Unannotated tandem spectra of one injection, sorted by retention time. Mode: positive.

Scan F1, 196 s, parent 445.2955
133.086 15
177.113 9
199.124 5
210.115 5
221.138 8
254.140 7
428.260 21
428.763 9
436.776 96
437.276 42
437.776 24
439.252 100
439.756 37
440.257 15

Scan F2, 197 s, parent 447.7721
133.087 17
177.113 10
221.140 15
254.149 10
428.258 24
428.763 11
436.774 45
437.276 29
439.252 100
439.758 42
440.258 18
445.287 38
445.789 20
447.766 100

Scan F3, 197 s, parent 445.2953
133.086 28
177.111 10
254.144 21
265.161 10
428.257 19
428.763 10
429.259 15
436.776 100
437.275 57
437.769 16
439.253 87
439.752 34
440.261 12
443.177 10

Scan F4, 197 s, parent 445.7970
133.087 46
177.113 24
188.101 27
232.129 28
243.148 24
287.682 15
428.258 42
428.763 31
436.775 77
437.276 81
437.781 23
439.253 100
439.753 24
440.251 20

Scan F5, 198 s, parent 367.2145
187.077 19
197.128 15
239.090 17
251.124 100
252.132 22
261.187 16
275.060 15
278.899 22
291.146 15
294.135 15
309.168 56
365.134 83
365.194 49
365.228 28

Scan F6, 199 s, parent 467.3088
133.086 17
177.112 11
210.115 6
254.145 12
276.159 7
450.275 17
450.777 13
458.788 100
459.287 54
459.792 12
461.267 47
461.770 32
462.264 7
465.244 6

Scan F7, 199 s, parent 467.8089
133.085 21
177.113 17
188.101 9
196.088 8
450.273 24
450.775 24
458.789 100
459.292 54
459.794 22
460.294 9
461.265 92
461.767 45
462.267 24
462.773 10

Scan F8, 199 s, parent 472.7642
133.087 14
166.093 12
175.095 14
188.103 13
210.116 10
276.152 11
439.259 10
461.267 35
461.770 43
462.271 25
469.780 59
470.281 60
470.783 34
472.758 100

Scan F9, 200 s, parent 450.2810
133.085 88
155.101 27
177.111 89
178.114 37
185.110 22
199.125 54
221.138 100
243.148 29
265.164 58
287.176 44
289.105 27
349.157 20
404.152 23
415.249 26

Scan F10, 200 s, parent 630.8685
133.086 100
261.139 35
351.173 43
393.211 42
437.231 51
461.268 33
599.215 38
619.879 90
622.353 69
622.751 31
622.842 88
624.345 33
628.382 65
628.886 95

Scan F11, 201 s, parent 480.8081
133.086 16
177.112 23
188.098 10
210.111 8
221.139 14
232.128 9
249.150 9
252.161 11
254.141 13
295.697 8
472.287 31
472.784 22
479.257 9
480.801 100

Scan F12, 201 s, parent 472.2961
102.067 9
133.086 38
155.099 19
175.096 9
177.113 54
199.126 27
221.139 39
239.144 10
243.150 34
265.165 19
287.180 15
406.253 9
428.763 9
472.289 100

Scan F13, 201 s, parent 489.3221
133.087 59
221.137 17
232.122 15
257.085 12
265.164 15
274.184 11
472.288 15
472.788 34
480.801 90
481.302 59
481.801 41
483.274 100
483.783 57
484.284 27

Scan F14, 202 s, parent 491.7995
102.065 19
133.084 42
177.113 31
222.135 18
373.223 23
431.171 23
480.800 38
481.304 50
483.276 49
483.779 29
484.281 23
489.235 19
489.312 100
489.809 40

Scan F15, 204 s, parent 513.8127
133.086 5
177.112 8
210.118 5
254.140 6
276.156 4
502.815 24
503.313 10
503.809 8
505.293 23
505.793 12
511.267 4
511.328 49
511.830 16
513.807 100

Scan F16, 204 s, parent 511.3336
133.086 15
177.109 19
191.065 14
346.123 13
425.228 16
475.349 14
486.923 13
494.304 24
502.812 100
503.312 19
505.293 30
505.792 31
506.294 14
511.329 89

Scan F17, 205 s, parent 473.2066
91.051 77
143.114 96
177.119 88
188.011 85
193.052 88
235.074 81
239.056 81
277.125 85
289.094 92
295.199 85
302.158 96
359.296 85
373.113 85
440.165 100

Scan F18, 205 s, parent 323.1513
107.085 46
166.986 50
178.057 48
184.948 50
189.094 43
190.105 48
209.153 48
221.078 50
243.020 50
247.241 46
285.055 46
307.126 46
307.146 74
321.166 100

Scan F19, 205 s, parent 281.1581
107.050 19
119.085 7
133.065 19
147.080 6
176.078 8
180.084 7
187.111 9
190.080 8
223.094 100
227.131 9
258.115 7
262.139 14
265.147 7
279.120 9

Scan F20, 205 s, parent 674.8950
134.092 17
181.054 31
213.119 17
261.129 17
283.155 18
349.197 25
663.897 41
664.385 18
666.372 23
672.294 20
672.409 53
672.898 26
672.934 46
674.886 100

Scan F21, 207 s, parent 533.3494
133.083 31
134.090 29
238.022 31
247.097 39
305.136 56
337.110 37
347.104 32
373.163 45
517.524 31
524.824 92
525.323 39
525.826 56
527.309 100
530.276 31

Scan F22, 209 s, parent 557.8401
133.085 24
146.091 16
181.046 21
181.098 19
235.187 18
237.115 17
267.178 17
373.171 22
546.842 22
547.341 33
549.325 40
549.815 25
555.355 100
555.854 52

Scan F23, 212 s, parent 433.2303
107.049 39
108.053 15
131.049 37
133.064 28
145.064 14
157.065 15
187.111 21
189.125 12
243.105 13
307.168 100
308.171 19
349.178 36
361.179 40
362.184 15

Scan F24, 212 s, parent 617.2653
107.049 7
163.033 4
172.083 5
223.143 5
278.099 7
284.171 6
309.176 5
319.123 7
320.122 5
321.197 6
614.249 9
614.749 8
615.257 10
617.258 100

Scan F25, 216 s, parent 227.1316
120.092 12
121.105 12
133.102 19
135.117 38
151.111 19
163.112 100
164.115 20
181.122 67
196.086 14
202.123 12
203.921 13
205.101 13
209.117 68
210.121 38

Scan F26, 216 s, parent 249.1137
119.996 86
121.103 72
122.967 86
128.065 83
140.037 100
145.966 66
167.153 86
193.118 52
225.045 69
225.123 76
247.128 90

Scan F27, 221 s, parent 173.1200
95.085 26
96.088 8
99.046 8
109.101 30
113.060 10
117.072 11
119.085 21
127.112 13
135.080 8
137.096 35
138.098 8
155.108 100
156.112 8
171.101 8

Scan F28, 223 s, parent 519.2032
123.080 13
131.087 9
133.067 9
156.072 8
167.107 10
191.073 8
209.113 10
255.102 9
309.126 8
320.157 8
459.233 10
498.982 9
507.510 12
519.197 100

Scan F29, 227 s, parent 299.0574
109.077 5
158.976 23
160.973 13
176.039 5
200.987 6
202.984 9
211.009 4
255.008 8
256.009 3
257.007 7
257.247 4
297.056 97
297.149 9
299.053 100

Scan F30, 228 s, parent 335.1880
97.029 4
105.036 4
195.092 4
207.144 5
235.132 5
245.126 4
269.037 4
277.140 7
280.079 4
296.075 4
329.188 4
333.171 10
333.205 13
335.183 100

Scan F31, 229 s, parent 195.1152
105.033 100
105.068 5
106.039 19
107.038 4
107.085 4
123.044 24
124.049 4
125.035 6
135.115 4
148.024 4
153.064 4
165.065 4
177.092 4
195.114 17

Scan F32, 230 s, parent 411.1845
80.929 2
160.990 3
195.099 2
217.084 100
218.088 11
219.089 4
223.081 5
225.048 2
232.083 2
287.045 3
303.317 2
305.059 3
355.076 2
409.215 2

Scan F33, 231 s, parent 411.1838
143.111 3
217.084 100
218.087 16
219.086 2
220.127 2
223.079 5
245.138 2
246.145 2
269.042 2
287.052 2
305.060 5
373.225 2
409.195 3
409.226 3

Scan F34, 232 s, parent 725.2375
169.087 8
324.852 9
361.089 19
362.091 13
386.103 12
389.085 73
390.089 20
404.110 16
405.110 9
419.133 100
420.133 40
421.147 13
425.113 8
545.899 10

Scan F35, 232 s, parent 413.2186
145.100 9
167.109 9
179.040 8
185.115 16
205.064 8
217.085 14
239.135 10
249.158 11
305.141 9
310.162 8
311.115 8
344.147 9
411.203 12
413.214 100

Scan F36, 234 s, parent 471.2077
97.029 4
108.048 5
137.060 6
169.067 6
227.123 8
233.082 6
235.076 7
261.112 11
267.101 8
269.177 5
277.125 5
309.148 100
310.155 14
311.159 5

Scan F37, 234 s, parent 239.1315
101.032 7
101.052 7
105.034 55
119.087 8
125.097 7
163.075 100
164.081 9
166.027 7
173.096 7
179.061 7
185.146 7
192.141 9
226.952 7
237.109 14

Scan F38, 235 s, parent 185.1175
95.044 7
99.062 13
99.892 8
105.033 13
127.095 20
133.024 8
141.088 9
143.088 7
145.104 18
150.061 14
163.115 24
163.935 7
170.060 8
185.114 100

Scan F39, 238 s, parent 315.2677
95.085 5
112.990 5
149.059 15
149.093 4
188.068 5
207.895 4
212.201 100
212.255 5
213.203 20
245.119 4
277.186 4
280.142 4
297.161 4
309.172 4

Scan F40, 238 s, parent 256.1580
97.065 4
105.033 39
106.036 12
123.082 5
157.062 4
163.075 100
164.080 12
165.088 5
169.022 4
179.104 4
195.001 4
201.143 5
209.061 4
226.120 4

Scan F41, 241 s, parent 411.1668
119.085 6
121.105 6
123.082 6
147.066 6
179.109 6
183.101 6
261.065 6
261.119 9
293.178 6
311.206 10
324.186 6
343.145 6
391.204 10
411.163 100

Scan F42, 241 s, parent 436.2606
111.044 14
155.068 38
156.076 6
173.082 4
174.084 4
217.106 16
218.111 4
245.134 6
262.139 4
389.181 11
390.188 10
401.214 5
433.206 66
434.211 100

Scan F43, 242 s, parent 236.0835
105.034 13
117.041 3
118.031 4
124.045 4
145.016 6
163.029 4
163.075 69
167.004 4
181.041 5
214.086 4
219.145 4
220.131 6
234.118 3
236.080 100

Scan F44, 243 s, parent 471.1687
123.080 41
176.997 36
182.026 41
259.147 43
261.110 100
262.119 38
305.172 36
329.130 36
336.158 48
453.135 59
453.301 36
454.125 55
456.124 38
469.264 60

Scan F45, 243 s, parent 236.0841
100.986 2
105.034 27
117.091 11
118.087 2
123.041 3
124.048 2
141.022 2
145.021 2
147.034 2
155.071 2
163.028 4
163.076 100
214.093 2
236.081 14

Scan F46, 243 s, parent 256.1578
105.034 17
106.037 7
111.082 3
117.092 15
123.043 3
139.114 3
153.128 3
163.075 100
164.080 14
178.997 3
197.081 3
215.020 4
219.211 3
239.124 8

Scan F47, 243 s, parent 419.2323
121.065 8
171.101 9
175.096 9
191.068 11
213.112 46
227.127 53
228.130 12
231.123 24
245.141 24
246.144 9
261.109 17
383.206 20
401.217 100
402.219 15

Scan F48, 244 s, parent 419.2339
137.097 11
157.088 9
171.105 10
213.112 60
214.116 12
217.140 13
227.127 66
231.124 17
245.138 59
383.206 50
387.238 22
401.217 100
402.220 25
403.219 17

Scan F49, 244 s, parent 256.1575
105.033 43
114.096 3
117.093 7
123.044 7
135.112 6
147.107 4
150.136 4
163.076 100
164.080 17
165.083 5
166.055 3
196.110 4
217.079 4
239.135 5

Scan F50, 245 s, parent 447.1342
144.091 9
146.040 11
183.026 14
211.028 13
227.127 11
241.067 12
328.055 15
346.067 11
353.067 10
429.101 12
433.206 41
434.211 11
445.249 12
447.129 100

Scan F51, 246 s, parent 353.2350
167.109 28
167.992 28
173.078 37
211.124 27
213.047 33
237.109 29
263.205 29
289.127 28
294.255 32
295.296 27
302.220 29
313.086 30
313.304 28
351.216 100

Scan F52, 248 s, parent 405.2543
189.111 13
217.144 22
227.129 21
229.144 21
245.140 31
246.140 9
293.203 9
369.234 18
385.256 9
387.237 100
388.242 25
389.248 13
390.261 9
403.212 9

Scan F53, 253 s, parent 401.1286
171.044 3
217.055 3
231.060 5
257.044 5
272.069 10
278.056 4
302.230 3
310.043 3
325.064 4
343.083 5
344.090 3
360.125 4
385.238 3
401.123 100

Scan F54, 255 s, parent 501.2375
167.079 5
183.146 4
227.128 4
233.115 4
262.106 4
279.819 4
293.079 4
379.128 4
398.223 5
411.064 4
482.174 5
498.240 5
499.259 5
501.230 100

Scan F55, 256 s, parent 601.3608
107.048 29
108.052 28
133.067 8
133.086 16
147.080 9
189.128 20
190.125 9
235.098 9
283.170 100
284.172 22
298.159 10
307.869 13
365.138 18
564.311 9

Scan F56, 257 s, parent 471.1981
99.041 49
164.113 51
172.036 49
209.052 100
213.108 81
227.059 68
245.073 81
389.162 49
409.260 51
450.177 49
455.227 70
456.230 66
468.223 62
469.306 64

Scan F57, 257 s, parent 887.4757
95.048 5
129.102 5
147.123 5
173.133 5
198.034 5
219.134 5
317.158 7
451.278 12
455.227 100
456.228 37
457.225 11
464.133 5
472.209 5
493.163 5

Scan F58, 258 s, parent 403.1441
137.020 7
157.087 6
227.131 8
231.061 5
287.054 5
315.045 6
315.182 5
327.051 8
327.083 7
371.086 6
385.234 11
401.122 6
401.250 7
403.139 100

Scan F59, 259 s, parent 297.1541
106.902 3
107.049 100
108.053 13
115.077 3
133.065 12
134.070 5
143.076 3
195.151 4
257.248 8
258.082 4
259.253 3
275.262 5
276.085 8
277.214 3

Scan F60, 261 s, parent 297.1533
107.050 100
108.053 10
109.052 9
133.067 11
134.074 7
155.105 9
177.091 8
202.106 6
237.108 8
257.248 16
258.249 5
275.085 6
275.258 10
276.090 7

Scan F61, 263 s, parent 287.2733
97.970 6
101.098 5
111.076 5
112.993 5
175.147 11
188.177 5
226.216 100
227.220 20
235.211 6
255.118 5
260.134 5
270.246 14
271.246 11
285.280 10

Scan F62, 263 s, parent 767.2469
266.173 4
271.141 4
299.135 4
365.066 10
366.066 7
380.098 4
395.109 100
396.113 26
397.119 5
397.237 5
670.179 4
698.371 4
706.670 4
763.402 4

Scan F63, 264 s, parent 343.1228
105.032 5
125.023 4
133.066 6
153.018 15
163.075 9
181.016 4
199.020 6
242.059 5
285.074 9
286.089 4
313.072 9
314.075 6
328.096 5
343.118 100

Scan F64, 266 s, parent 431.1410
241.046 29
287.055 73
325.033 30
329.064 37
340.062 56
343.048 35
355.077 42
357.067 29
371.040 33
373.096 34
385.067 45
395.280 30
401.086 100
416.107 33

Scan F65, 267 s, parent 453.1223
131.091 31
149.025 32
149.134 29
165.098 36
173.130 29
195.096 32
267.155 35
273.194 32
320.164 31
377.149 32
397.156 42
416.142 33
423.066 100
451.206 43

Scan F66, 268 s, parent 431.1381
227.128 5
253.137 4
287.055 17
329.062 7
341.061 4
343.050 4
353.025 4
358.069 4
367.047 4
378.268 5
401.085 6
416.108 6
429.245 5
431.135 100

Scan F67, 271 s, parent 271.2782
120.081 7
121.100 7
125.104 8
127.106 7
136.008 6
163.076 7
165.996 7
188.155 6
225.045 7
240.232 100
241.237 15
254.248 16
260.160 6
271.275 89

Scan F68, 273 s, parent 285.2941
101.062 4
103.080 4
125.093 4
125.128 5
149.128 4
151.137 4
156.112 4
156.975 4
165.127 4
240.232 44
241.236 11
242.239 4
276.176 6
285.290 100

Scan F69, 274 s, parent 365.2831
126.051 71
127.118 22
161.099 24
173.125 21
240.231 58
241.234 24
243.181 22
262.215 100
280.688 24
307.193 22
307.271 68
308.279 24
329.250 23
363.253 33

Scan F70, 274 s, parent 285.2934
103.076 15
106.088 36
107.085 15
119.050 17
149.129 17
153.167 17
200.132 18
211.199 15
240.230 64
246.154 20
257.253 15
258.099 18
283.185 15
285.289 100

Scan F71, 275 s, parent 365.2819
121.039 12
145.078 12
145.098 12
165.095 12
196.130 12
248.057 12
252.122 11
262.058 11
262.213 18
307.275 33
345.214 12
348.224 12
363.212 14
365.278 100

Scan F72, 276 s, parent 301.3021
141.093 8
143.107 7
194.142 11
213.084 8
215.062 10
240.233 100
241.233 34
245.085 11
254.248 8
265.183 10
268.157 9
281.234 8
285.176 8
290.156 9

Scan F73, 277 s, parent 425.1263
121.100 4
125.099 3
147.041 3
163.117 3
192.086 3
275.127 4
361.266 3
395.072 8
396.076 4
399.112 4
410.098 15
411.103 6
423.246 4
425.121 100

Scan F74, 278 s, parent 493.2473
99.043 11
119.089 9
203.139 9
237.106 9
283.135 8
317.049 9
370.097 10
370.204 9
425.111 9
461.310 14
476.295 9
491.277 12
491.315 9
493.243 100

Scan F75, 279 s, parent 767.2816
335.052 12
361.199 7
361.246 10
363.220 17
365.100 45
365.132 29
366.103 8
367.111 8
395.074 30
425.118 100
425.912 8
426.121 33
455.300 7
532.286 8

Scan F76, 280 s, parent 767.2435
335.052 14
359.198 6
365.098 77
366.102 31
366.138 6
367.103 9
395.075 10
396.069 10
423.237 5
425.119 100
426.123 23
427.126 6
765.422 6
767.243 6

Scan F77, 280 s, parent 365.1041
96.973 6
147.131 9
163.076 11
181.081 7
185.132 6
251.044 7
262.113 7
322.077 9
326.190 7
333.113 7
334.021 7
350.078 13
363.214 11
365.102 100

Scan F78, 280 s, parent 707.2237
131.082 3
171.117 4
219.066 4
243.088 3
269.219 4
335.049 16
347.189 4
365.099 100
366.102 24
367.107 6
383.118 6
504.272 4
517.628 4
707.216 4

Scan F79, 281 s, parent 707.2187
157.104 7
175.994 7
233.082 6
263.125 6
335.051 15
336.012 7
363.211 9
365.100 100
365.184 8
366.104 15
425.118 11
543.811 7
545.560 7
688.080 7

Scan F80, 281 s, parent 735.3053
98.068 68
131.082 68
152.077 70
219.122 65
263.047 73
304.200 68
389.472 78
393.258 100
409.164 73
471.232 78
490.302 65
515.626 68
560.667 68
622.082 68

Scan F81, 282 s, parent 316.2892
142.134 8
149.058 32
155.021 8
165.088 9
197.188 11
238.074 8
250.252 16
253.048 9
263.242 12
279.226 10
280.264 100
281.266 37
298.272 11
300.122 8

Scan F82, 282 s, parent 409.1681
107.064 85
149.095 85
181.057 100
205.118 85
236.109 92
248.092 88
256.116 88
275.173 81
318.122 81
350.163 85
365.252 85
389.021 85
398.707 92
405.276 85

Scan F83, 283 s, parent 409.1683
107.046 100
122.021 88
127.109 88
158.085 88
175.040 80
195.126 80
215.100 84
270.097 80
270.179 80
294.954 80
313.283 92
318.207 80
393.263 88
407.205 84

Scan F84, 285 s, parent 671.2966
147.092 4
155.078 3
156.080 4
175.103 3
176.078 3
233.115 3
261.016 3
351.228 3
387.023 3
524.325 3
650.325 5
651.310 6
669.258 7
671.289 100

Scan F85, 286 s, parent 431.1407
287.053 12
325.043 6
329.066 8
339.051 4
340.060 5
341.067 7
343.046 4
357.061 11
358.066 5
367.039 4
371.039 7
386.071 6
401.088 8
431.134 100

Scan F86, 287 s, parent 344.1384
105.034 79
105.068 28
137.099 34
155.067 56
163.074 100
229.068 31
240.233 59
241.077 29
251.080 73
259.080 31
260.108 31
273.064 41
291.191 54
308.291 29

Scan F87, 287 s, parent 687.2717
105.072 93
131.085 77
147.114 77
189.113 83
227.128 77
237.154 73
241.077 93
291.067 77
336.883 77
465.225 80
493.123 73
623.396 100
667.397 93
684.407 80

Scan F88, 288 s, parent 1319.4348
423.069 5
425.084 13
426.091 3
440.109 19
441.111 7
453.115 10
454.119 6
455.132 100
456.137 24
457.137 5
885.255 8
887.275 47
888.277 27
889.281 7

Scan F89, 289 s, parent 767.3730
131.084 4
198.117 4
333.169 6
335.219 100
336.225 25
337.103 28
337.221 4
338.109 6
425.079 9
455.133 24
456.133 9
473.768 4
614.670 4
681.799 4

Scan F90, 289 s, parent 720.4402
229.143 6
244.259 9
270.272 12
288.290 100
289.294 18
388.086 8
389.087 6
400.112 10
403.102 28
404.109 16
433.149 70
434.156 22
436.161 8
701.352 6

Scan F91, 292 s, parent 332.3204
98.985 9
105.031 12
149.059 16
150.065 9
155.106 9
163.111 7
195.182 7
254.991 12
279.221 7
295.183 7
316.217 10
330.170 10
330.260 7
332.316 100

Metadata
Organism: Homo sapiens
Acquired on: maXis
Material: skin swab
Dataset: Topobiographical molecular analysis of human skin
